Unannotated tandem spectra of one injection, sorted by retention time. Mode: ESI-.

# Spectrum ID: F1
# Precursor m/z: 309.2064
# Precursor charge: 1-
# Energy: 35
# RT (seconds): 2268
         m/z  intensité %
    171.1828           22
    197.2065            2
    201.0946           10
    225.1308            2
    273.2745            8
    291.2356          100
//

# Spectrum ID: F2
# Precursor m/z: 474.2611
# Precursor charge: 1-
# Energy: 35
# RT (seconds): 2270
         m/z  intensité %
    214.0654            2
    277.2081          100
//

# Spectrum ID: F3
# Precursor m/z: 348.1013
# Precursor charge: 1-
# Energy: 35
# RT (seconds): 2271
         m/z  intensité %
    207.0963          100
    304.0585           74
//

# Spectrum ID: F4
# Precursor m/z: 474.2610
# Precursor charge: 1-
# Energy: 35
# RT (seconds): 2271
         m/z  intensité %
    277.2430          100
//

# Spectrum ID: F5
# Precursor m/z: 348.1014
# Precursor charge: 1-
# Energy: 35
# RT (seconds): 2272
         m/z  intensité %
    207.0717          100
    304.0597           86
//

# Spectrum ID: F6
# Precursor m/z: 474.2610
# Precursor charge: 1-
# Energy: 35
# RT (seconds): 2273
         m/z  intensité %
    214.0751            2
    277.1970          100
//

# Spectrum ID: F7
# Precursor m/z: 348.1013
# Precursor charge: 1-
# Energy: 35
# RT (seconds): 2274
         m/z  intensité %
    207.0690          100
    304.1097           80
//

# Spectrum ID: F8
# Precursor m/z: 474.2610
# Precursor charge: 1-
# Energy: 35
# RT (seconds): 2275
         m/z  intensité %
    214.1837            2
    277.2165          100
//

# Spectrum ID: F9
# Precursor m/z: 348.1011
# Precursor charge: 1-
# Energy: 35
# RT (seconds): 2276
         m/z  intensité %
    207.0684          100
    304.0293           83
//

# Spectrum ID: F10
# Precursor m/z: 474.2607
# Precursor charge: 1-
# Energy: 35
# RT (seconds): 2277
         m/z  intensité %
    214.1505            2
    277.2690          100
//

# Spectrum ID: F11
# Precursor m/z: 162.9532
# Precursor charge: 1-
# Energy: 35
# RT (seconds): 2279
         m/z  intensité %
     77.9061            2
     85.0543            3
    119.1133           19
    124.9433           95
    127.0724          100
//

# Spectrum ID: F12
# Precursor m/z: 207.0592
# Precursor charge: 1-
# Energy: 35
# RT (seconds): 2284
         m/z  intensité %
     74.0613           45
    134.1124            4
    160.9694           11
    163.0737            3
    173.0312          100
    189.0959           12
//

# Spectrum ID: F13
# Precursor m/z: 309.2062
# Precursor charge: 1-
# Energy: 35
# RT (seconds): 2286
         m/z  intensité %
    197.1436           71
    199.1840            5
    211.1401            2
    227.1310           13
    247.2447            3
    263.2575           15
    265.2304           14
    273.1453            8
    291.1806          100
//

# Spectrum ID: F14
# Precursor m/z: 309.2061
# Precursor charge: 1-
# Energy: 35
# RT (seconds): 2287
         m/z  intensité %
    197.1363           74
    199.1387            5
    211.0904            3
    227.1380           13
    247.2443            2
    263.2365           15
    265.1642           14
    273.2144            7
    291.1971          100
//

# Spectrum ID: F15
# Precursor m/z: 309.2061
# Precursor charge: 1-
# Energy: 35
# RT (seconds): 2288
         m/z  intensité %
    197.1947           77
    199.2178            5
    227.1652           13
    247.2534            3
    263.3323           15
    265.2640           13
    273.2251            7
    291.1902          100
//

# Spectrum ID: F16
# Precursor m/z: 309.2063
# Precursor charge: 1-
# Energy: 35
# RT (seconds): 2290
         m/z  intensité %
    197.1748           80
    199.1557            5
    211.2448            3
    227.2511           12
    247.2455            3
    263.2162           16
    265.2103           15
    273.2812            7
    291.1736          100
//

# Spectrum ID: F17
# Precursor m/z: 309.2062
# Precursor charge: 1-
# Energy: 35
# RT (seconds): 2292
         m/z  intensité %
    197.1479           70
    199.2460            5
    227.1896           12
    247.3127            3
    263.2757           15
    265.2381           12
    273.2336            7
    291.1844          100
//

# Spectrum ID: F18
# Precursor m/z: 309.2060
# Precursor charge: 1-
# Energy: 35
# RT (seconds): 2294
         m/z  intensité %
    197.1472           72
    211.0974            3
    227.2007           11
    263.2721           15
    265.2161           13
    273.1716            8
    291.2055          100
//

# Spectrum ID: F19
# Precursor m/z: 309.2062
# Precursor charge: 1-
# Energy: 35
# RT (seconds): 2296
         m/z  intensité %
    171.1651           11
    197.1352           51
    223.1512            3
    227.1839           11
    247.2860            3
    251.2856            4
    263.2562           13
    265.2701           11
    273.2436            9
    291.2278          100
//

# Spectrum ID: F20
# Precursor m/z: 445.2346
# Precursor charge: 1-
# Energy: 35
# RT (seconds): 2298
         m/z  intensité %
    277.1990          100
//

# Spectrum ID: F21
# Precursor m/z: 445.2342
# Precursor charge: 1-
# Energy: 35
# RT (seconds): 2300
         m/z  intensité %
    277.2171          100
//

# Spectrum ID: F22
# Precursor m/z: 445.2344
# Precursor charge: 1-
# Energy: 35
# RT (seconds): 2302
         m/z  intensité %
    277.2333          100
//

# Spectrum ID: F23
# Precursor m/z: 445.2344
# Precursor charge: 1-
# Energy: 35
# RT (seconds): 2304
         m/z  intensité %
    185.1667            2
    277.2522          100
//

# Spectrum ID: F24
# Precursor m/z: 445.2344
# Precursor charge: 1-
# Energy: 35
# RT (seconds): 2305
         m/z  intensité %
    277.2350          100
//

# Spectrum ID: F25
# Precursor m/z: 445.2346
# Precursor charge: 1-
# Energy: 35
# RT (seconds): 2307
         m/z  intensité %
    277.2049          100
//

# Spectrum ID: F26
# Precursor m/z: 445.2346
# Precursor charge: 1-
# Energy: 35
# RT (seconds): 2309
         m/z  intensité %
    277.2246          100
//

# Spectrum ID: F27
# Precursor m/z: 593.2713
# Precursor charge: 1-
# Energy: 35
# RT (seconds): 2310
         m/z  intensité %
    222.9735           32
    241.0069           56
    259.1974            3
    277.3139           28
    315.1693          100
    333.0053           12
//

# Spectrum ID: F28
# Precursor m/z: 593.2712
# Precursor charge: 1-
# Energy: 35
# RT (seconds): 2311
         m/z  intensité %
    223.0414           35
    240.9732           53
    277.3057           28
    315.0729          100
    333.1248           12
    412.9775            2
//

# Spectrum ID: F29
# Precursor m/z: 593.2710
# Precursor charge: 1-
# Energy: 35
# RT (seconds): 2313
         m/z  intensité %
    223.0627           37
    240.9888           65
    259.1067            3
    277.2965           28
    315.0801          100
    333.0669           10
    413.1973            2
//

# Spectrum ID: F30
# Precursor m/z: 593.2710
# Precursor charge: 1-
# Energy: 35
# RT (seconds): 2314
         m/z  intensité %
    222.9856           33
    224.0657            5
    241.0052           75
    242.1305           11
    277.2717           24
    278.2672           17
    315.0252          100
    316.0732           26
    333.0677           10
    334.1499            4
//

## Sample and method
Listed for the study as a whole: Jatropha curcas, blank sample
Acquired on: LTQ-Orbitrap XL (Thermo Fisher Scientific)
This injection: dev stage: stage 1 (female flower-buds); organism: Jatropha curcas; isolate: KDRI2022_SE15_JC0001; tissue: fruit
Project: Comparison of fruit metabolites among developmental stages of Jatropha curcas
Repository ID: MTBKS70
